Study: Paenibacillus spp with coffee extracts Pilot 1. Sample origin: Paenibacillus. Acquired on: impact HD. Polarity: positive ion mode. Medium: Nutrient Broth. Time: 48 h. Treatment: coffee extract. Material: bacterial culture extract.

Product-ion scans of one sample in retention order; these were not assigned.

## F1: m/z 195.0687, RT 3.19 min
#Product m/z|Int.
83.0292|0.086
109.0133|0.043
110.0440|0.279
123.0163|0.133
124.0854|0.021
138.0419|1.000
139.0455|0.044
154.0506|0.039
195.0690|0.237

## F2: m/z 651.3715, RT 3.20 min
#Product m/z|Int.
70.0320|0.182
86.0657|0.204
110.0438|0.097
120.0545|0.245
126.0293|0.070
129.0768|0.195
136.0507|0.151
155.0591|0.113
159.0700|0.078
183.1293|0.450
195.0942|0.106
197.1104|0.120
201.1045|0.081
211.1267|0.411
229.1386|0.154
233.1362|0.080
244.1153|0.090
263.1241|0.138
280.1900|0.297
308.1862|0.175
312.1816|0.092
322.1657|0.298
326.1969|0.088
330.1930|0.412
331.1949|0.084
409.2380|0.098
427.2495|1.000
428.2519|0.287

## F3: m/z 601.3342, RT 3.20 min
#Product m/z|Int.
70.0316|0.464
86.0653|0.370
110.0428|0.220
120.0542|0.622
127.0606|0.143
129.0764|0.387
136.0514|0.367
155.0585|0.270
156.0554|0.165
169.1120|0.143
183.1290|0.603
197.1105|0.235
201.1067|0.203
211.1264|0.389
217.1167|0.782
218.1210|0.135
226.1025|0.470
227.1014|0.123
229.1382|1.000
230.1398|0.136
243.1192|0.173
244.1513|0.164
245.1127|0.356
263.1273|0.141
345.1823|0.157
357.2056|0.209
454.2614|0.384
455.2625|0.153

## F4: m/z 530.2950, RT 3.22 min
#Product m/z|Int.
70.0318|0.198
84.0499|0.056
86.0660|0.110
110.0438|0.115
116.0433|0.043
120.0547|0.279
127.0612|0.405
129.0767|0.124
130.0399|0.033
136.0514|0.063
155.0591|0.576
156.0581|0.085
159.0701|0.042
169.1118|0.037
177.0338|0.047
183.1290|0.107
197.1104|0.035
201.1048|0.040
211.1280|0.040
217.1168|0.071
229.1386|1.000
230.1413|0.184
245.1131|0.040
256.1310|0.034
274.1410|0.038
284.1270|0.103
302.1383|0.064
376.2180|0.034

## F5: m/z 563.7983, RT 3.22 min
#Product m/z|Int.
70.0317|0.372
86.0654|0.320
110.0438|0.239
120.0547|0.530
129.0766|0.346
136.0509|0.368
143.0949|0.124
155.0595|0.473
156.0558|0.175
159.0705|0.154
171.0555|0.130
183.1296|0.446
201.1047|0.153
211.1270|0.163
217.1168|1.000
218.1200|0.145
229.1385|0.231
244.1142|0.155
244.1504|0.690
245.1128|0.287
245.1529|0.114
247.0933|0.234
252.1198|0.233
263.1260|0.137
337.2142|0.725
338.2166|0.129
365.2096|0.464
372.1466|0.237

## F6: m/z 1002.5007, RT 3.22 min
#Product m/z|Int.
120.0543|0.042
155.0595|0.046
183.1285|0.053
229.1379|0.075
231.0823|0.095
233.1134|0.038
244.1149|0.051
245.1127|0.040
261.1094|0.048
263.1264|0.037
337.2145|0.199
338.2162|0.043
344.1731|0.039
360.1835|0.079
365.2111|0.254
366.2144|0.055
427.2504|0.037
440.2466|0.042
512.2811|0.043
595.3090|0.380
596.3129|0.120
742.3782|0.072
744.4117|0.044
772.4072|0.130
773.4110|0.063
999.5352|0.038
1000.5309|0.043
1002.5005|1.000

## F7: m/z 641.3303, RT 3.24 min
#Product m/z|Int.
70.0318|0.167
86.0660|0.095
120.0544|0.467
121.0572|0.046
129.0770|0.067
136.0512|0.054
155.0590|0.041
181.0773|0.089
183.1295|1.000
184.1330|0.141
189.1043|0.081
209.0750|0.093
211.1265|0.275
217.1165|0.153
229.1389|0.068
245.1134|0.141
286.1637|0.457
287.1667|0.101
328.1554|0.071
330.2079|0.258
331.2110|0.066
356.1517|0.061
425.2132|0.107
426.2160|0.043
433.2380|0.105
453.2087|0.099
538.3007|0.137
539.3004|0.060

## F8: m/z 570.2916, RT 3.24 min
#Product m/z|Int.
70.0318|0.212
86.0660|0.070
98.0312|0.043
110.0433|0.052
120.0542|0.162
126.0295|0.099
129.0767|0.069
167.0955|0.045
169.1121|0.196
183.0939|0.069
183.1294|0.098
195.0938|0.096
197.1097|0.170
211.1270|0.078
217.1169|0.189
225.1072|0.050
229.1392|0.080
245.1135|0.172
263.1249|1.000
264.1286|0.180
279.1577|0.096
308.1489|0.050
342.1734|0.048
360.1829|0.809
361.1863|0.236
376.2152|0.178
473.2713|0.448
474.2760|0.101

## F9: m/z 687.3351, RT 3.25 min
#Product m/z|Int.
70.0319|0.147
86.0660|0.156
110.0444|0.087
120.0552|0.212
129.0768|0.193
136.0507|0.120
155.0589|0.148
169.1124|0.082
183.1296|0.205
189.0676|0.074
211.1264|0.120
212.0855|0.187
217.0647|0.144
217.1160|0.113
229.1026|0.078
229.1388|1.000
230.1415|0.149
244.1140|0.094
244.1511|0.097
245.1139|0.139
263.1256|0.163
326.1965|0.087
360.1835|0.327
428.2055|0.072
440.2426|0.123
534.2184|0.122
684.3807|0.076
685.3674|0.455

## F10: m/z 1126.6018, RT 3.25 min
#Product m/z|Int.
120.0545|0.074
183.1301|0.119
211.1266|0.086
217.1172|0.064
229.1375|0.130
244.1139|0.092
244.1502|0.112
245.1155|0.063
263.1242|0.089
286.1641|0.149
326.1975|0.064
337.2139|0.214
341.1720|0.069
360.1830|0.338
361.1864|0.090
365.2108|0.272
366.2141|0.065
372.1483|0.093
427.2470|0.090
538.3001|0.095
566.2969|0.116
608.3789|0.212
609.3773|0.063
663.3122|0.060
673.2978|0.078
1123.5769|0.061
1124.6356|0.076
1126.5997|1.000

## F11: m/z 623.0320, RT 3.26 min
#Product m/z|Int.
70.0319|0.048
86.0655|0.060
110.0434|0.046
120.0546|0.096
125.9660|0.044
129.0773|0.060
136.0515|0.040
183.1290|0.075
211.1264|0.046
229.1389|0.047
269.9244|0.048
289.9321|0.078
331.9440|0.124
333.9391|0.040
351.9501|0.098
353.9479|0.048
373.9571|0.044
393.9643|0.236
413.9708|0.147
415.9668|0.144
455.9835|0.187
457.9808|0.057
475.9901|0.241
477.9854|0.395
540.0040|1.000
541.0082|0.087
558.0144|0.346
623.0322|0.795

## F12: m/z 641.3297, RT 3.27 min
#Product m/z|Int.
70.0318|0.211
86.0659|0.109
110.0435|0.056
120.0544|0.487
121.0574|0.059
129.0771|0.064
136.0514|0.069
159.0692|0.044
181.0778|0.110
183.1295|1.000
184.1327|0.109
189.1046|0.083
209.0742|0.075
211.1269|0.268
212.1308|0.044
217.1177|0.135
229.1381|0.062
245.1138|0.126
286.1639|0.410
287.1663|0.085
328.1561|0.066
330.2072|0.211
331.2117|0.057
425.2119|0.104
433.2395|0.075
453.2094|0.057
538.2997|0.091
539.2991|0.055
